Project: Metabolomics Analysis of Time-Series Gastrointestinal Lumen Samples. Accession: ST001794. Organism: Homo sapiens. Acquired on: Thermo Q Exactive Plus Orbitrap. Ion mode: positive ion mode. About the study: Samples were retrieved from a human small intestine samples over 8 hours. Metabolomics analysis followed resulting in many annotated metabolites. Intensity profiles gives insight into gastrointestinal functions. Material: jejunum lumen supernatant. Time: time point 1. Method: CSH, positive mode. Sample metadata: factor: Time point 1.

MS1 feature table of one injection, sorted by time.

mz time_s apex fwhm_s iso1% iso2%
198.1943 100 9.5e4 5 - -
143.1548 100 7.7e4 7 - -
214.0314 101 4.5e5 10 - -
172.1339 101 3.3e5 3 - -
417.3701 102 1.3e5 3 - -
188.1287 102 1.2e5 4 - -
431.3856 102 1.2e5 2 - -
155.1072 102 7.3e4 3 - -
352.2471 102 3.5e5 3 23 -
214.0713 102 2.0e5 20 - -
374.3027 102 1.0e5 3 - -
170.1181 102 1.0e5 4 - -
159.0270 102 9.7e4 4 - -
232.1151 102 7.7e4 16 - -
196.1565 103 8.3e4 17 - -
158.9646 103 7.8e4 10 - -
198.1784 104 1.7e5 2 - -
210.0591 105 9.0e4 8 - -
214.1452 106 3.7e5 4 - -
198.1943 107 7.9e4 4 - -
303.2328 107 8.4e4 4 - -
164.1369 108 9.1e4 2 - -
366.3014 108 7.3e4 3 - -
600.3270 108 3.3e5 4 30 -
594.3094 108 1.5e5 4 47 -
214.1503 108 3.8e5 3 - -
127.5867 108 3.8e5 4 - -
127.5898 108 2.6e5 4 - -
590.2978 108 1.5e5 4 - -
548.3135 108 1.4e5 2 - -
668.3148 108 1.3e5 3 - -
127.8376 108 9.4e4 4 - -
215.1058 108 9.0e4 11 - -
241.2282 108 8.6e4 5 - -
196.1219 108 8.3e4 11 - -
228.2334 108 7.6e4 8 - -
492.3468 108 7.5e4 3 - -
730.2851 108 7.2e4 3 - -
510.5688 109 1.0e5 4 - -
196.2217 109 8.6e4 4 - -
